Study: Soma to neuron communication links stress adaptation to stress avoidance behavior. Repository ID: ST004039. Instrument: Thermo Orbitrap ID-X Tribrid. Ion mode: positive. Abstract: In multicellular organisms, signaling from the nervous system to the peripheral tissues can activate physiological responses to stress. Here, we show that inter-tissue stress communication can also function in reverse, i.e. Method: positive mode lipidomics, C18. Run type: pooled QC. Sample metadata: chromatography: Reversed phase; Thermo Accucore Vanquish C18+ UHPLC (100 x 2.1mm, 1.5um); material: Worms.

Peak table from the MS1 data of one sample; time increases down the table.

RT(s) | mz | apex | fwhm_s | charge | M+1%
468 | 406.2435 | 4.1e5 | 15 | - | -
468 | 350.2173 | 3.4e5 | 15 | - | -
468 | 302.1961 | 2.7e5 | 79 | - | -
468 | 736.4916 | 2.5e5 | 9 | - | -
468 | 388.2694 | 2.2e5 | 15 | - | -
468 | 290.1961 | 2.0e5 | 37 | - | -
468 | 809.5442 | 1.7e5 | 8 | - | -
469 | 854.5687 | 9.5e5 | 9 | 1 | 55
469 | 812.5435 | 4.7e5 | 8 | 1 | 53
469 | 390.2486 | 3.5e5 | 18 | - | -
469 | 348.2380 | 2.0e5 | 15 | - | -
469 | 388.2330 | 1.9e5 | 15 | - | -
469 | 437.3455 | 1.7e5 | 12 | - | -
471 | 834.5637 | 3.2e5 | 8 | 1 | 50
471 | 765.5267 | 1.7e5 | 15 | - | -
471 | 386.2537 | 1.6e5 | 15 | - | -
471 | 364.1966 | 1.4e5 | 17 | - | -
472 | 724.5141 | 2.7e5 | 9 | 1 | 60
474 | 908.5397 | 1.7e5 | 15 | 1 | 47
475 | 710.4755 | 1.1e6 | 9 | 1 | 46
475 | 696.4832 | 5.4e5 | 11 | 1 | 49
475 | 1483.0037 | 2.7e5 | 8 | 1 | 83
475 | 827.0387 | 2.1e5 | 11 | - | -
475 | 750.5034 | 1.8e5 | 9 | - | -
475 | 1228.8116 | 1.6e5 | 6 | 2 | 74
477 | 804.5150 | 1.1e6 | 14 | - | -
477 | 815.5422 | 5.5e5 | 12 | 2 | 73
477 | 814.5362 | 5.5e5 | 11 | - | -
477 | 1217.3169 | 3.7e5 | 8 | 2 | 84
477 | 842.5099 | 2.4e5 | 15 | 1 | 60
477 | 921.6682 | 1.4e5 | 17 | 1 | 74
479 | 707.5698 | 2.7e5 | 6 | - | -
480 | 804.5033 | 1.2e6 | 14 | 1 | 53
480 | 804.5926 | 7.0e5 | 14 | 1 | 59
480 | 804.6167 | 5.5e5 | 11 | - | -
480 | 804.4755 | 2.5e5 | 12 | 1 | 43
480 | 891.6561 | 2.3e5 | 14 | 1 | 80
480 | 905.6731 | 1.7e5 | 14 | - | -
480 | 1198.3100 | 1.7e5 | 9 | 2 | 233
480 | 888.6234 | 1.6e5 | 14 | 1 | 65
482 | 805.5173 | 4.9e5 | 11 | - | -
483 | 766.5009 | 4.3e5 | 11 | 1 | 55
483 | 852.5525 | 3.6e5 | 12 | 1 | 59
483 | 804.6312 | 2.6e5 | 14 | - | -
483 | 698.4767 | 1.9e5 | 9 | - | -
485 | 1482.0529 | 3.8e5 | 8 | 1 | 84
485 | 354.3729 | 3.1e5 | 8 | - | -
485 | 813.5369 | 3.0e5 | 6 | - | -
485 | 796.5355 | 2.7e5 | 9 | 2 | 76
485 | 807.5264 | 1.6e5 | 9 | 2 | 68
486 | 766.5834 | 9.6e5 | 8 | 1 | 42
486 | 766.5741 | 8.6e5 | 8 | - | -
486 | 766.4915 | 6.2e5 | 9 | 1 | 48
486 | 766.4784 | 2.9e5 | 8 | - | -
486 | 853.6433 | 1.7e5 | 11 | 1 | 55
488 | 736.4916 | 6.2e5 | 8 | 1 | 48
488 | 802.5963 | 3.1e5 | 12 | 1 | 52
489 | 786.5068 | 7.6e5 | 8 | 1 | 45
489 | 839.5547 | 5.9e5 | 9 | 1 | 43
489 | 812.5910 | 3.1e5 | 9 | - | -
491 | 776.5195 | 8.0e5 | 11 | 1 | 45
491 | 705.5543 | 4.7e5 | 9 | 1 | 43
491 | 686.4753 | 2.7e5 | 9 | 1 | 39
491 | 476.2854 | 1.7e5 | 44 | - | -
491 | 494.2960 | 1.4e5 | 18 | - | -
492 | 836.5786 | 1.8e5 | 11 | 1 | 66
492 | 462.3061 | 1.7e5 | 21 | - | -
492 | 450.3063 | 1.5e5 | 15 | - | -
494 | 436.3421 | 6.4e5 | 17 | 1 | 35
494 | 390.2486 | 3.2e5 | 21 | 1 | 22
494 | 418.2436 | 2.7e5 | 81 | 1 | 22
494 | 393.4091 | 2.0e5 | 8 | - | -
494 | 341.1957 | 1.5e5 | 128 | - | -
494 | 309.3264 | 1.5e5 | 11 | - | -
494 | 439.4144 | 1.5e5 | 6 | - | -
495 | 435.3808 | 7.1e5 | 8 | 1 | 32
495 | 395.3883 | 5.3e5 | 8 | - | -
495 | 888.5594 | 4.6e5 | 8 | 1 | 52
495 | 796.5121 | 4.3e5 | 8 | 1 | 49
495 | 678.5069 | 3.5e5 | 9 | 1 | 38
495 | 350.2173 | 3.4e5 | 20 | - | -
495 | 352.2329 | 2.0e5 | 17 | - | -
495 | 430.4253 | 1.8e5 | 6 | - | -
495 | 330.1911 | 1.6e5 | 32 | - | -
495 | 271.1540 | 1.5e5 | 26 | - | -
495 | 335.3672 | 1.5e5 | 6 | - | -
497 | 802.5355 | 1.4e6 | 15 | 1 | 51
497 | 823.6041 | 9.0e5 | 8 | 1 | 41
497 | 404.2643 | 3.1e5 | 26 | 1 | 29
497 | 780.6008 | 1.7e5 | 33 | - | -
497 | 730.5384 | 1.4e5 | 12 | - | -
498 | 724.4909 | 3.1e5 | 11 | - | -
498 | 408.2591 | 3.1e5 | 20 | - | -
498 | 388.2694 | 2.2e5 | 23 | 1 | 23
498 | 392.2643 | 2.1e5 | 18 | - | -
500 | 406.2435 | 4.1e5 | 23 | - | -
500 | 364.2330 | 3.7e5 | 20 | 1 | 18
500 | 334.2224 | 2.9e5 | 21 | - | -
500 | 718.6193 | 2.8e5 | 8 | 1 | 38
500 | 464.2853 | 2.4e5 | 18 | - | -
